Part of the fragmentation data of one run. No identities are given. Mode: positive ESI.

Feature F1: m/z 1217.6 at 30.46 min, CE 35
497.1=8
540.4=14
557.4=11
661.2=8
699.5=9
700.5=12
717.4=91
828.4=10
846.5=42
957.6=13
975.5=100
1173.1=8
1173.7=43
1181.8=13
1182.7=16
1199.2=63
1200.0=41
1200.7=25

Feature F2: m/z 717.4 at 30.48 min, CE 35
460.4=9
602.9=9
608.4=9
609.4=6
623.6=8
626.4=7
657.7=5
671.2=9
673.4=11
678.8=8
680.7=12
682.5=6
689.0=5
697.0=6
698.2=8
699.3=100
700.6=41
707.7=7

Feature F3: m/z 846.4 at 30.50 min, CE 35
540.4=7
557.3=9
699.4=6
717.4=64
731.9=12
755.4=7
786.2=9
799.7=6
801.9=13
802.7=7
809.7=9
810.5=7
811.4=6
816.3=7
825.9=6
827.8=54
828.5=100
829.6=59

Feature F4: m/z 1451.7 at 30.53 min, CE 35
557.6=20
717.4=57
846.6=15
975.5=45
1105.8=14
1180.9=18
1208.7=20
1305.6=14
1308.7=24
1353.5=100
1354.3=56
1368.0=19
1370.6=18
1377.9=38
1389.3=14
1407.7=20
1433.7=53
1434.7=44

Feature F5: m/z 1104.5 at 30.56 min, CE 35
540.4=3
557.4=4
700.5=3
717.4=20
761.6=5
828.5=3
846.5=18
975.5=13
1042.4=3
1060.6=8
1068.6=6
1072.7=9
1085.9=15
1086.6=100
1087.7=5

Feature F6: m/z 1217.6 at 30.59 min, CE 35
540.2=12
557.2=14
699.4=10
700.6=10
717.4=71
828.6=13
846.4=48
957.5=16
974.9=15
975.6=96
1120.5=14
1173.6=24
1181.8=12
1182.7=17
1190.2=12
1198.6=11
1199.6=100
1200.7=22

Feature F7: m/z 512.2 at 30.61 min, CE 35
167.9=19
186.2=10
204.0=50
366.1=34
417.5=9
419.1=10
467.6=18
468.4=10
473.9=8
475.4=9
476.1=25
481.2=14
484.0=8
492.0=17
493.6=100
494.5=40
495.4=7
502.3=13

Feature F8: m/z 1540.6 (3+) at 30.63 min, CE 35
653.5=42
1048.5=34
1354.1=52
1369.7=73
1383.0=42
1394.7=70
1443.6=43
1466.1=32
1467.0=54
1492.1=63
1496.4=50
1521.8=47
1522.9=36
1572.3=55
1645.5=100
1818.7=45
1835.8=49
1909.1=86

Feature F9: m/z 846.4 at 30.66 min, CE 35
540.3=5
557.5=6
699.3=5
700.4=7
709.8=4
717.4=57
724.1=7
732.2=6
755.6=5
802.5=9
809.7=7
810.4=7
823.2=7
823.9=7
827.5=30
828.5=100
829.5=37
836.5=6

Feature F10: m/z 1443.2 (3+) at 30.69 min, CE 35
1077.4=81
1080.6=26
1151.8=27
1198.6=18
1248.3=45
1339.4=24
1345.8=72
1369.8=27
1398.5=22
1423.2=26
1424.4=27
1425.9=30
1572.2=39
1754.9=22
1762.4=25
1835.1=100
1835.9=72
1981.5=18

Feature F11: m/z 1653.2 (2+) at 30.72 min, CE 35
951.6=7
1053.2=41
1126.3=18
1154.7=20
1227.4=10
1235.5=10
1308.4=6
1316.9=57
1389.9=53
1398.0=67
1470.9=100
1499.4=29
1572.0=21
1572.7=33
1580.1=50
1580.7=82
1626.2=7
1902.5=7

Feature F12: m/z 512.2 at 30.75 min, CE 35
167.5=9
168.1=30
186.1=20
204.0=89
365.6=19
366.3=51
418.1=16
465.8=10
467.8=20
475.8=30
481.1=12
483.5=12
484.6=11
491.8=13
493.2=34
493.9=100
494.6=44
503.2=13

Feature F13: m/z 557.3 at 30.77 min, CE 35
175.1=12
270.2=10
328.2=9
355.2=6
365.3=10
383.2=7
442.8=9
462.8=8
497.3=13
513.3=42
514.2=9
520.9=9
521.7=7
522.4=10
537.0=6
538.4=15
539.2=100
540.3=64

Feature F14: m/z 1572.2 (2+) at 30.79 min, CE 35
993.2=13
1053.0=30
1108.0=12
1126.0=16
1154.7=21
1227.6=13
1235.7=25
1281.6=10
1308.5=26
1316.6=33
1380.1=9
1389.5=77
1425.8=8
1499.1=100
1536.4=9
1554.0=8
1901.7=10
1985.0=11

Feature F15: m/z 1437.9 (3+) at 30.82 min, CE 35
1125.9=14
1292.0=29
1340.0=17
1340.7=37
1379.5=10
1383.3=11
1417.3=11
1419.3=16
1471.0=10
1653.4=41
1717.9=18
1726.2=15
1747.0=37
1754.6=13
1798.7=22
1819.2=13
1827.8=100
1973.4=14

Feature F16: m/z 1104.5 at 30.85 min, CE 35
557.5=4
717.5=16
761.5=3
828.5=3
846.5=17
957.5=4
975.6=12
1042.7=3
1057.6=3
1060.6=8
1067.4=4
1068.6=4
1069.4=3
1072.3=4
1073.4=2
1085.9=28
1086.5=100
1087.8=7

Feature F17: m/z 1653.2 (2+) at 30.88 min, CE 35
993.2=10
1053.2=34
1126.2=15
1155.0=11
1227.5=9
1235.9=17
1316.9=49
1390.0=33
1398.0=72
1418.5=10
1462.1=8
1470.9=100
1499.5=43
1563.7=8
1572.4=36
1579.9=11
1580.5=90
1581.3=10

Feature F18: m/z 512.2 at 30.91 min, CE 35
168.1=18
186.0=8
204.0=51
366.0=38
418.0=9
419.0=11
454.1=6
468.0=18
476.0=12
477.2=7
483.4=6
484.1=6
491.5=7
493.2=18
494.0=100
495.0=17
502.6=6
511.9=10

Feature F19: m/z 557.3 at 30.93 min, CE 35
175.1=7
270.1=11
365.2=8
383.2=11
462.8=10
472.0=8
496.3=7
497.4=10
511.0=6
513.3=31
520.9=11
521.9=8
522.6=9
527.2=6
536.8=7
538.0=8
539.2=100
540.4=42

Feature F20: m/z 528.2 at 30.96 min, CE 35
204.0=33
366.1=48
382.2=12
414.0=14
433.9=13
434.9=9
482.2=7
483.4=21
484.2=9
491.9=22
493.0=8
499.1=12
507.8=14
509.4=69
510.1=100
511.1=21
518.4=10
519.2=8

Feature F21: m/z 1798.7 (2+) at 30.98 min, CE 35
1580.3=5
1644.6=4
1652.7=6
1653.3=100
1657.4=3
1666.4=3

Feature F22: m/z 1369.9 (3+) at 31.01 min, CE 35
1125.8=9
1151.7=10
1224.5=25
1272.5=25
1273.2=66
1305.7=13
1351.5=16
1352.4=11
1572.0=16
1645.1=16
1645.8=37
1653.1=75
1653.8=41
1718.1=11
1726.4=100
1798.4=10
1799.0=28
1871.8=10

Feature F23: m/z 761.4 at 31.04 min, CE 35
235.1=5
286.1=9
360.1=38
385.2=7
391.2=5
402.3=5
431.3=23
459.2=26
548.3=21
565.3=10
569.3=9
587.2=23
701.4=16
726.4=5
727.4=9
742.5=5
743.5=53
744.4=100

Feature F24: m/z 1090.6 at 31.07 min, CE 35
744.4=4
761.5=59
961.5=23
1072.0=11
1072.6=100
1073.6=7

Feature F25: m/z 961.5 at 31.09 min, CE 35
360.1=3
459.2=3
548.3=2
587.3=2
659.5=2
743.6=3
744.5=7
761.5=100
943.4=4
944.5=8

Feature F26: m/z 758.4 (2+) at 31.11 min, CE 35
351.2=25
402.3=29
537.3=35
555.3=29
565.4=48
626.3=33
719.4=28
737.4=69
738.4=21
744.4=24
890.6=100
891.6=41
951.5=25
961.6=97
962.6=43
1090.6=34
1091.6=19
1276.7=26

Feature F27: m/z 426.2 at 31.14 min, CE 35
159.0=7
177.1=3
194.1=5
222.1=100
237.2=2
240.0=13
270.0=5
279.2=10
297.3=3
343.2=8
381.2=4
390.1=5
391.2=3
398.2=14
408.1=38
409.2=16

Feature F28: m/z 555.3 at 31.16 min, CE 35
170.1=3
222.1=19
240.2=6
279.1=34
299.2=12
316.2=9
351.1=31
407.6=5
408.2=36
426.2=10
509.2=14
511.3=5
519.2=16
520.3=7
527.3=8
536.7=16
537.3=100
538.3=22

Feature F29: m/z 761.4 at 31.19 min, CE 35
235.1=6
286.1=8
360.2=37
385.2=6
391.3=5
431.2=21
459.2=24
548.4=18
565.4=10
569.4=8
587.3=16
604.5=5
664.5=5
701.4=15
726.6=6
727.5=7
743.3=50
744.4=100

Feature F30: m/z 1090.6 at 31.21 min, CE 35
744.5=3
761.5=52
961.6=19
1072.5=100
1073.6=6

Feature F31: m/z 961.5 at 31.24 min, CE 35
360.3=2
459.3=2
548.3=3
560.2=3
659.4=3
744.6=8
761.5=100
943.5=5
944.6=8

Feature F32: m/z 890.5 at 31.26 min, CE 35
471.0=3
570.2=2
664.5=3
761.5=69
816.7=4
817.6=2
825.7=2
863.2=3
871.5=17
872.5=100
880.3=2
881.1=2

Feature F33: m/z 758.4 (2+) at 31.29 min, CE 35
351.2=23
402.3=27
537.2=30
555.3=27
565.3=46
626.2=27
719.3=23
737.3=62
739.5=34
740.4=21
744.4=24
890.5=100
951.4=18
961.6=100
962.7=17
1090.6=39
1114.6=19
1276.7=24

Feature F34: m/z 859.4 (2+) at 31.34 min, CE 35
299.1=28
408.2=21
537.3=21
696.6=100
778.5=18
813.5=35
841.8=25
905.4=21
928.5=36
1113.6=62
1114.7=26
1181.5=27
1228.5=38
1229.6=20
1310.5=28
1311.5=16
1391.7=34
1392.7=19

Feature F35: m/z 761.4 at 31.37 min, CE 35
235.1=6
286.2=9
303.3=5
360.2=39
385.4=7
391.2=5
431.2=23
459.2=24
471.2=6
548.3=20
565.3=10
569.3=7
587.2=22
701.4=16
726.5=5
727.5=8
743.4=56
744.5=100

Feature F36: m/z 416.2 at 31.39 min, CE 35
129.1=7
139.0=4
172.0=4
196.1=7
199.1=8
209.1=5
226.2=7
244.1=20
265.1=8
266.1=6
282.3=12
283.2=47
301.1=70
329.1=14
380.2=12
381.3=13
398.1=100
399.2=100

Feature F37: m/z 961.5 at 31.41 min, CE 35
360.1=3
431.3=2
548.4=3
587.1=3
659.5=3
743.6=3
744.6=7
761.5=100
942.2=3
943.3=12
944.6=10

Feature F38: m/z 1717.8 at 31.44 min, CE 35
813.4=27
905.4=16
928.4=16
1068.5=19
1096.5=18
1113.6=81
1114.6=18
1181.6=31
1310.6=32
1391.6=23
1457.6=45
1571.5=45
1572.5=44
1589.7=31
1681.7=17
1682.7=24
1699.8=100
1700.8=59

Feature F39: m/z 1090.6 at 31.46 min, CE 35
744.5=3
761.5=53
961.6=21
1072.6=100
1073.5=7

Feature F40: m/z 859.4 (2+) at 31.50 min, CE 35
299.1=30
327.1=17
408.2=21
537.3=24
696.6=100
778.1=31
813.4=42
841.2=33
842.1=28
905.3=18
928.4=40
1113.6=82
1114.6=22
1181.4=32
1228.6=54
1229.7=17
1310.5=36
1391.6=48

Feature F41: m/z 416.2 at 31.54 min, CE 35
129.1=7
139.0=5
196.1=7
199.1=6
209.1=5
226.0=8
244.1=22
282.3=11
283.2=45
300.4=8
301.1=58
329.1=11
355.2=5
380.1=14
381.2=10
397.3=13
398.1=100
399.2=93

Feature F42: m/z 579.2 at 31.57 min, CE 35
279.1=3
283.2=12
301.2=7
398.3=18
407.1=3
446.2=9
464.2=28
465.1=4
517.2=11
534.5=3
535.4=3
543.1=10
551.3=4
560.7=34
561.4=100
562.3=6
569.5=5
570.4=4

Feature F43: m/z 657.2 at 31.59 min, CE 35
204.0=40
274.2=17
292.0=15
365.6=22
366.3=100
543.1=13
562.8=12
611.2=8
612.1=10
613.1=12
621.0=16
628.5=9
637.1=11
638.2=27
639.0=90
640.0=21
647.3=12
648.3=11

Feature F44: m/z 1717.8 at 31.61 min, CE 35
813.4=44
905.4=19
928.5=20
1068.4=21
1095.5=26
1096.6=18
1113.5=100
1181.5=47
1310.5=43
1391.7=19
1457.5=50
1571.7=35
1572.6=52
1589.6=38
1681.9=17
1682.7=44
1699.8=95
1700.6=69

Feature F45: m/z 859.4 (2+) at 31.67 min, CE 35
299.1=39
408.3=28
537.3=30
687.8=29
696.3=81
697.0=33
778.1=42
813.4=46
840.5=29
841.3=44
842.2=28
928.4=52
1113.6=100
1114.8=26
1181.5=33
1228.6=57
1310.5=50
1391.7=53

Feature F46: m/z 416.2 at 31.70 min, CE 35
129.1=6
196.2=4
199.2=7
226.1=7
244.2=17
266.2=5
282.1=7
283.1=49
301.1=59
328.1=6
329.2=12
355.2=5
372.1=4
380.0=12
381.2=13
397.6=24
398.3=100
399.3=82

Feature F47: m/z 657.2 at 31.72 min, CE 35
204.1=40
274.2=15
292.1=15
365.6=10
366.2=100
453.2=7
543.1=16
563.0=17
611.2=8
612.4=10
620.9=21
627.2=8
636.8=7
638.3=31
639.1=70
640.0=11
647.6=17
648.6=9

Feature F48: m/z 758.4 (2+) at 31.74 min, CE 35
351.2=31
402.3=33
537.2=44
555.3=28
565.4=46
626.3=31
719.3=44
737.4=70
739.5=53
740.4=50
744.5=25
890.5=100
891.5=34
961.6=100
962.6=43
1090.6=35
1114.5=27
1276.7=24

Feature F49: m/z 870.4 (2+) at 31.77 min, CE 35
299.1=10
627.2=29
707.3=15
797.2=22
798.0=24
806.3=35
807.0=10
813.4=12
835.4=14
850.5=8
851.6=34
852.7=100
860.7=9
861.4=11
927.4=18
1113.5=20
1114.5=8
1332.6=19

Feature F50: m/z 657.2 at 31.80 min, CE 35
204.0=37
274.1=20
291.9=12
365.5=15
366.2=89
543.2=14
562.9=7
612.2=8
619.0=10
620.4=10
621.1=18
627.4=9
628.9=8
636.9=12
638.8=100
639.9=15
647.7=22
657.0=7

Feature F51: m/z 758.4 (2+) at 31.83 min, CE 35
351.1=30
402.3=37
537.2=29
555.4=28
565.4=53
626.4=27
737.4=74
738.4=39
740.6=54
741.5=28
749.3=32
890.6=100
891.5=47
961.6=96
962.5=46
1090.5=32
1114.6=28
1276.6=27

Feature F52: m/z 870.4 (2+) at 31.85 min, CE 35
299.1=10
627.4=37
707.5=23
789.2=14
797.4=26
798.2=26
806.6=50
813.5=19
833.7=13
835.5=13
851.6=43
852.7=100
853.6=13
861.2=11
927.3=17
1113.6=18
1250.5=12
1332.6=21

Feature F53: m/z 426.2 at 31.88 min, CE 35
159.1=7
194.1=6
222.1=100
240.1=14
270.2=4
279.1=11
311.0=4
343.2=11
381.2=7
382.2=9
390.1=10
391.1=5
397.4=5
398.2=17
407.6=18
408.2=61
409.1=23
425.9=3

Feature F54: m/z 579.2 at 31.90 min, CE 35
283.2=8
301.0=4
398.2=16
416.3=3
446.2=7
464.2=18
465.0=4
499.2=3
517.3=8
533.0=4
534.4=4
535.2=3
543.3=12
544.2=3
551.3=4
561.2=100
562.3=6
570.1=5

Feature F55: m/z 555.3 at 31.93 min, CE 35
222.1=12
240.2=5
279.2=21
299.2=6
316.0=8
351.1=21
408.1=23
426.3=10
460.9=6
509.2=13
511.2=11
519.1=17
520.1=7
527.5=8
534.7=5
536.5=26
537.3=100
538.3=17

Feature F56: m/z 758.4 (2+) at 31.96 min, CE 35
351.0=23
402.4=27
537.3=36
555.3=24
565.3=46
626.3=27
666.2=24
719.2=27
737.4=61
739.6=66
740.4=39
890.5=100
891.6=28
951.4=25
961.6=83
962.6=37
1090.6=42
1276.6=26

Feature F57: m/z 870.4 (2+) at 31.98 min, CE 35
627.2=43
699.2=19
707.6=25
788.8=18
797.6=52
806.7=58
812.3=14
813.4=19
839.6=15
851.3=39
852.2=100
853.1=90
860.7=18
927.4=19
1113.7=22
1114.6=14
1250.7=13
1332.6=18

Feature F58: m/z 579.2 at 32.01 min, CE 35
283.1=11
301.1=7
398.2=21
416.2=4
446.2=9
463.6=7
464.3=19
465.1=4
484.9=4
517.2=9
533.2=5
535.1=6
535.8=4
542.8=9
543.5=6
560.7=27
561.3=100
562.3=8

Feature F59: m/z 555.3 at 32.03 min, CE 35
222.1=18
240.1=6
279.2=29
299.0=7
316.0=10
351.1=24
407.5=7
408.3=28
426.3=8
461.0=9
509.4=12
510.6=8
519.1=24
520.2=9
527.2=14
536.7=43
537.4=100
538.2=27

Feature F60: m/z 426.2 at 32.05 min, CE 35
159.1=7
222.1=100
240.2=13
270.2=5
279.1=11
311.1=5
343.2=12
380.2=5
381.2=10
382.2=11
384.9=5
390.1=11
397.4=7
398.3=19
405.9=5
407.3=21
408.2=67
409.1=30

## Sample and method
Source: Homo sapiens
Mass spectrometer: Thermo LTQ XL
Run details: fraction: gel slice 3; treatment: exercise on treadmill; method: gel loaded with 175ug_Peptide; material: sweat; chromatography: Reversed phase; Easy-Spray PepMap 50µm x 150µm, 100Å, 2µm
Data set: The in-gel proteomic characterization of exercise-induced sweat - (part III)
